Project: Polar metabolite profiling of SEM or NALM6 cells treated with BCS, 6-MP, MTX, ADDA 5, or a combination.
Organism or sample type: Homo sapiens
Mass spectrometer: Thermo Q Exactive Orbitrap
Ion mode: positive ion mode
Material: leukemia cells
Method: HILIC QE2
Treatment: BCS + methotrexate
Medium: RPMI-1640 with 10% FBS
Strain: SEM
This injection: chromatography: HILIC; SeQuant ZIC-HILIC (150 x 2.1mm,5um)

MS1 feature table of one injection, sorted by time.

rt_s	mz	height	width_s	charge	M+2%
162	150.027	1.9e5	15	-	-
163	151.050	4.7e5	25	-	-
163	368.081	3.8e5	24	-	-
163	150.128	3.6e5	79	-	-
163	270.103	3.1e5	70	-	-
163	136.039	3.0e5	19	-	-
164	368.070	8.8e5	29	-	-
164	431.036	8.7e5	40	-	-
164	287.123	7.7e5	32	-	-
164	168.123	6.2e5	15	-	-
164	89.060	6.0e5	16	-	-
164	450.096	5.5e5	38	-	-
164	425.074	3.9e5	21	-	-
164	576.089	3.7e5	35	-	-
164	357.129	3.3e5	41	-	-
164	343.077	2.8e5	26	-	-
164	202.108	2.5e5	10	-	-
164	404.156	2.1e5	15	-	-
164	380.126	2.1e5	7	-	-
166	110.024	6.8e5	19	-	-
166	130.086	5.0e5	18	-	-
166	227.184	3.1e5	32	-	-
166	373.063	3.1e5	25	-	-
166	264.107	2.9e5	12	-	-
166	356.037	2.9e5	16	-	-
166	140.034	2.6e5	16	-	-
166	587.127	2.5e5	9	-	-
166	314.106	2.5e5	15	-	-
166	205.097	2.2e5	19	-	-
166	172.133	2.0e5	16	-	-
167	278.113	1.2e6	43	-	-
167	233.092	8.0e5	34	-	-
167	337.103	6.6e5	50	-	-
167	352.114	3.2e5	70	-	-
167	325.093	2.6e5	22	-	-
167	325.066	2.5e5	26	-	-
167	161.071	2.4e5	15	-	-
167	100.076	2.3e5	12	-	-
167	256.263	2.2e5	48	-	-
167	263.102	2.2e5	19	-	-
167	323.107	2.2e5	12	-	-
169	298.097	9.0e5	16	-	-
169	555.110	8.0e5	44	-	-
169	206.066	5.4e5	13	-	-
169	281.076	5.0e5	19	-	-
169	199.108	3.7e5	44	-	-
169	208.154	2.9e5	16	-	-
169	680.479	2.9e5	13	-	-
169	179.064	2.8e5	109	-	-
169	226.071	2.8e5	22	-	-
169	219.124	1.9e5	13	-	-
169	180.175	1.8e5	16	-	-
170	347.081	1.4e6	44	1	-
170	524.098	1.1e6	43	-	-
170	228.070	3.5e5	25	-	-
170	237.087	3.5e5	56	-	-
170	213.059	2.8e5	31	-	-
170	203.082	2.8e5	10	-	-
170	218.092	2.5e5	18	-	-
170	279.145	1.9e5	15	-	-
170	559.058	1.8e5	9	-	-
172	299.087	1.0e6	21	-	-
172	278.074	7.1e5	21	-	-
172	182.093	4.3e5	26	-	-
172	285.071	3.5e5	37	-	-
172	222.087	2.9e5	60	-	-
172	223.071	2.7e5	60	-	-
172	702.540	1.6e5	10	-	-
173	154.098	4.6e5	22	-	-
173	96.044	4.0e5	24	-	-
173	351.166	2.5e5	48	-	-
173	358.367	2.0e5	7	-	-
175	281.113	3.5e5	60	-	-
175	89.071	2.2e5	10	-	-
176	187.079	6.1e5	34	-	-
176	152.082	5.5e5	22	-	-
176	190.061	4.2e5	21	-	-
176	295.140	2.8e5	47	-	-
176	175.050	2.0e5	9	-	-
176	209.154	1.5e5	10	-	-
178	332.331	5.2e5	37	-	-
178	118.050	4.9e5	12	-	-
178	351.065	3.9e5	29	-	-
178	122.060	2.7e5	67	-	-
178	421.335	2.5e5	13	-	-
179	113.071	1.1e6	12	-	-
179	154.061	7.7e5	13	-	-
179	128.051	6.7e5	10	-	-
179	79.023	5.5e5	18	-	-
179	157.035	4.8e5	13	-	-
179	124.039	3.6e5	50	-	-
179	210.087	3.3e5	32	-	-
179	282.108	1.9e5	35	-	-
181	355.063	7.9e5	16	-	-
181	80.021	5.3e5	12	-	-
181	355.005	3.6e5	28	-	-
181	180.066	3.6e5	26	-	-
181	74.060	3.4e5	15	-	-
181	269.132	3.0e5	28	-	-
181	150.068	2.9e5	53	-	-
182	304.299	1.4e6	34	1	-
182	211.071	1.1e6	32	-	-
182	166.090	1.1e6	12	-	-
182	144.982	8.7e5	41	-	-
182	371.108	6.0e5	69	-	-
182	146.980	3.9e5	48	-	-
182	289.055	3.4e5	25	-	-
182	339.101	2.3e5	15	-	-
184	269.077	8.9e5	35	-	-
184	120.048	4.7e5	16	-	-
184	149.065	2.7e5	44	-	-
184	508.204	2.5e5	12	-	-
184	215.074	2.3e5	58	-	-
184	477.107	1.6e5	19	-	-
185	253.082	8.6e5	23	-	-
185	129.075	7.0e5	13	-	-
185	194.092	5.1e5	61	-	-
185	299.123	2.9e5	80	-	-
185	404.156	2.7e5	35	-	-
185	321.119	2.6e5	60	-	-
185	150.027	2.6e5	7	-	-
185	352.059	2.5e5	26	-	-
185	246.170	2.1e5	21	-	-
185	266.077	2.1e5	13	-	-
187	114.055	1.0e6	19	-	-
187	228.098	8.5e5	18	-	-
187	212.103	6.8e5	53	-	-
187	257.113	6.8e5	39	-	-
187	170.118	6.3e5	23	-	-
187	363.025	4.5e5	16	-	-
187	543.092	3.2e5	19	-	-
187	307.038	3.0e5	16	-	-
187	207.124	2.8e5	24	-	-
187	142.123	2.5e5	28	-	-
187	280.092	2.1e5	20	-	-
187	149.077	2.1e5	21	-	-
187	312.118	2.0e5	22	-	-
187	338.134	1.8e5	13	-	-
188	240.079	1.2e6	22	-	-
188	162.103	1.1e6	24	-	-
188	323.033	7.9e5	26	-	-
188	194.045	6.2e5	18	-	-
188	180.113	5.3e5	21	-	-
188	298.139	3.7e5	15	-	-
188	148.063	3.6e5	44	-	-
188	322.139	2.7e5	21	-	-
188	346.076	2.4e5	16	-	-
188	188.128	2.2e5	16	-	-
188	324.017	2.0e5	21	-	-
188	189.066	1.9e5	15	-	-
189	396.085	1.4e6	23	-	-
189	289.103	3.1e5	56	-	-
189	242.077	2.6e5	7	-	-
189	364.059	2.6e5	20	-	-
189	178.050	2.5e5	53	-	-
189	378.075	2.3e5	70	-	-
189	190.050	2.0e5	24	-	-
189	190.107	1.5e5	15	-	-
191	192.087	1.4e6	16	-	-
191	216.087	8.2e5	20	-	-
191	280.129	5.7e5	34	-	-
191	112.039	5.5e5	15	-	-
191	185.045	5.2e5	16	-	-
191	335.085	3.7e5	15	-	-
191	140.082	3.3e5	25	-	-
191	255.109	3.1e5	18	-	-
191	267.145	2.7e5	19	-	-
191	283.056	2.3e5	23	-	-
191	680.478	2.2e5	74	-	-
191	284.087	2.1e5	13	-	-
192	130.050	6.1e5	28	-	-
192	324.064	6.0e5	29	-	-
192	451.026	5.9e5	23	-	-
192	308.124	3.4e5	35	-	-
192	246.097	3.2e5	37	-	-
192	328.122	2.9e5	32	-	-
192	316.066	2.6e5	36	-	-
192	352.321	2.5e5	72	-	-
192	366.129	2.0e5	19	-	-
192	123.100	2.0e5	15	-	-
194	226.082	4.0e5	16	-	-
194	437.166	2.6e5	41	-	-
194	365.094	2.5e5	28	-	-
194	424.134	2.4e5	38	-	-
194	226.071	2.3e5	28	-	-
194	380.145	2.1e5	13	-	-
194	123.092	1.9e5	12	-	-
194	229.199	1.9e5	16	-	-
195	184.108	9.2e5	16	-	-
195	547.059	8.0e5	44	1	-
195	397.088	3.3e5	58	-	-
195	344.097	2.2e5	32	-	-
195	353.097	2.0e5	16	-	-
197	196.108	9.1e5	26	-	-
197	414.114	6.0e5	16	-	-
197	224.103	5.8e5	38	-	-
197	339.129	5.3e5	34	-	-
197	185.100	3.9e5	12	-	-
197	187.071	3.6e5	22	-	-
197	198.076	3.2e5	32	-	-
197	342.129	2.4e5	54	-	-
197	349.096	2.4e5	25	-	-
197	181.061	2.4e5	13	-	-
197	306.264	2.0e5	12	-	-
197	507.118	1.5e5	16	-	-
198	303.070	3.3e5	17	-	-
198	284.124	3.1e5	58	-	-
198	368.108	2.6e5	46	-	-
198	351.129	2.5e5	35	-	-
200	138.055	1.4e6	32	-	-
200	126.055	1.0e6	39	-	-
200	288.119	5.6e5	17	-	-
200	254.113	2.6e5	44	-	-
200	228.087	2.6e5	19	-	-
200	160.087	2.1e5	22	-	-
200	198.185	1.7e5	19	-	-
201	159.076	7.4e5	60	-	-
201	255.097	6.1e5	59	-	-
201	158.081	4.2e5	87	-	-
201	174.128	2.6e5	117	-	-
201	200.092	2.2e5	19	-	-
201	357.129	1.8e5	12	-	-
201	213.160	1.7e5	26	-	-
203	446.112	7.2e5	48	-	-
203	626.013	5.7e5	17	-	-
203	253.104	3.1e5	59	-	-
203	107.060	2.3e5	99	-	-
203	273.108	2.2e5	124	-	-
203	339.082	2.0e5	7	-	-
203	336.326	1.6e5	15	-	-
204	311.087	7.1e5	20	-	-
204	443.093	6.4e5	31	-	-
204	311.073	5.2e5	19	-	-
204	354.129	3.8e5	29	-	-
204	97.076	3.1e5	15	-	-
204	256.129	2.7e5	57	-	-
204	384.140	2.5e5	31	-	-
204	298.092	2.4e5	17	-	-
204	770.601	1.5e5	13	-	-
206	343.130	7.8e5	15	-	-
206	119.060	5.6e5	29	-	-
206	184.084	5.1e5	28	-	-
206	192.082	4.4e5	17	-	-
206	411.096	3.4e5	39	-	-
206	147.092	2.9e5	39	-	-
206	334.113	1.9e5	7	-	-
206	190.050	1.6e5	9	-	-
207	207.074	1.4e6	17	-	-
207	326.134	3.2e5	70	-	-
207	168.079	2.7e5	13	-	-
207	154.061	2.3e5	38	-	-
207	302.106	1.9e5	13	-	-
207	433.331	1.8e5	12	-	-
208	120.068	1.2e6	55	-	-
208	169.061	9.5e5	16	-	-
208	289.066	2.9e5	20	-	-
208	498.880	2.3e5	25	-	-
208	280.100	2.1e5	10	-	-
208	164.144	2.1e5	15	-	-
208	748.577	1.6e5	9	-	-
210	242.113	5.7e5	20	-	-
210	285.108	5.4e5	84	-	-
210	211.088	5.3e5	16	-	-
210	200.103	3.7e5	17	-	-
210	157.170	3.2e5	49	-	-
210	154.073	3.1e5	43	-	-
210	176.092	2.3e5	19	-	-
210	265.082	2.1e5	26	-	-
210	450.096	2.0e5	12	-	-
210	284.294	2.0e5	28	-	-
211	152.071	1.2e6	16	-	-
211	186.090	9.3e5	22	-	-
211	377.162	5.0e5	16	-	-
211	222.097	3.5e5	16	-	-
211	337.114	2.9e5	51	-	-
211	206.066	2.8e5	23	-	-
211	316.102	2.7e5	103	-	-
211	354.082	2.6e5	17	-	-
211	328.077	2.6e5	44	-	-
211	243.108	2.4e5	19	-	-
211	285.119	2.2e5	19	-	-
211	336.119	2.2e5	46	-	-
211	178.159	2.2e5	93	-	-
211	133.079	1.8e5	9	-	-
213	306.082	1.3e6	19	1	-
213	434.101	9.6e5	22	-	-
213	144.066	9.0e5	23	-	-
213	185.102	8.4e5	15	-	-
213	394.124	6.0e5	48	-	-
213	480.949	3.7e5	51	-	-
213	134.060	3.6e5	13	-	-
213	910.849	3.5e5	26	-	-
213	236.067	3.3e5	28	-	-
213	185.104	3.3e5	22	-	-
213	100.039	3.1e5	14	-	-
213	491.104	3.1e5	38	-	-
213	318.081	2.6e5	17	-	-
213	405.157	2.6e5	16	-	-
213	123.100	1.8e5	32	-	-
213	110.060	1.8e5	22	-	-
213	172.141	1.8e5	14	-	-
214	142.050	9.8e5	29	-	-
214	166.106	5.2e5	28	-	-
214	254.077	4.5e5	22	-	-
214	324.119	3.6e5	47	-	-
214	244.101	2.3e5	38	-	-
214	198.185	1.9e5	68	-	-
214	239.149	1.6e5	43	-	-
216	235.069	5.5e5	20	-	-
216	113.067	4.6e5	9	-	-
216	381.090	4.2e5	16	-	-
216	229.118	2.9e5	38	-	-
216	780.587	2.5e5	6	-	-
216	181.061	2.4e5	27	-	-
216	345.069	2.0e5	12	-	-
217	323.104	7.6e5	13	-	-
217	128.071	6.8e5	20	-	-
217	121.040	6.5e5	20	-	-
217	114.068	5.1e5	16	-	-
217	150.103	4.8e5	30	-	-
217	548.010	2.6e5	33	-	-
217	351.099	2.6e5	9	-	-
217	270.116	2.2e5	61	-	-
219	131.034	1.2e6	14	-	-
219	115.039	3.5e5	17	-	-
219	370.124	3.1e5	83	-	-
219	314.134	2.8e5	51	-	-
219	170.096	2.4e5	94	-	-
219	435.105	2.3e5	17	-	-
219	310.111	2.1e5	56	-	-
219	101.071	1.7e5	12	-	-
220	878.876	1.1e6	17	1	-
220	466.907	1.0e6	33	1	20
220	269.046	6.6e5	12	-	-
220	150.055	5.1e5	61	-	-
220	174.103	5.0e5	26	-	-
220	235.007	3.0e5	17	-	-
220	483.908	1.8e5	13	-	-
220	554.141	1.7e5	10	-	-
221	315.118	1.0e6	78	-	-
221	138.066	5.9e5	17	-	-
221	234.133	5.5e5	53	-	-
221	905.893	5.1e5	25	-	-
221	453.161	3.7e5	51	-	-
221	178.069	2.9e5	23	-	-
221	876.919	2.8e5	26	-	-
221	270.315	2.7e5	92	-	-
221	213.160	2.5e5	69	-	-
221	298.139	2.1e5	22	-	-
221	543.110	2.0e5	30	-	-
221	173.092	1.9e5	9	-	-
221	80.049	1.7e5	23	-	-
221	136.039	1.7e5	10	-	-
223	360.112	1.0e6	23	1	-
223	382.069	7.1e5	46	-	-
223	113.068	3.7e5	9	-	-
223	395.089	3.1e5	12	-	-
223	312.118	2.7e5	22	-	-
223	152.082	2.3e5	23	-	-
223	270.061	2.2e5	22	-	-
223	169.069	2.1e5	48	-	-
223	229.064	2.0e5	16	-	-
224	109.076	5.6e5	23	-	-
224	685.019	4.8e5	25	-	-
224	664.456	1.9e5	52	-	-
224	339.082	1.4e5	9	-	-
224	190.107	1.4e5	12	-	-
226	214.090	1.4e6	68	1	-
226	482.905	9.1e5	41	-	-
226	875.918	6.5e5	32	-	-
226	128.090	4.5e5	22	-	-
226	470.032	4.3e5	52	-	-
226	442.912	2.8e5	69	-	-
226	166.069	2.6e5	22	-	-
226	170.045	2.2e5	23	-	-
226	775.638	1.6e5	10	-	-
226	164.143	1.3e5	14	-	-
227	846.903	5.1e5	29	1	-
227	170.092	2.7e5	49	-	-
227	213.098	2.6e5	88	-	-
227	132.066	2.2e5	52	-	-
227	525.100	1.6e5	33	-	-
229	328.113	2.7e5	20	-	-
229	175.080	2.2e5	14	-	-
229	190.050	2.0e5	92	-	-
229	484.902	1.8e5	7	-	-
229	335.054	1.8e5	40	-	-
229	461.111	1.7e5	12	-	-
229	352.066	1.5e5	9	-	-
229	798.630	1.3e5	16	-	-
229	736.574	1.2e5	14	-	-
230	162.076	9.3e5	68	-	-
230	272.088	2.8e5	26	-	-
230	316.113	1.7e5	17	-	-
232	246.061	9.5e5	39	-	-
232	411.944	6.8e5	66	-	-
232	226.118	6.4e5	38	-	-
232	399.103	2.0e5	32	-	-
232	769.591	1.6e5	17	-	-
232	481.941	1.5e5	13	-	-
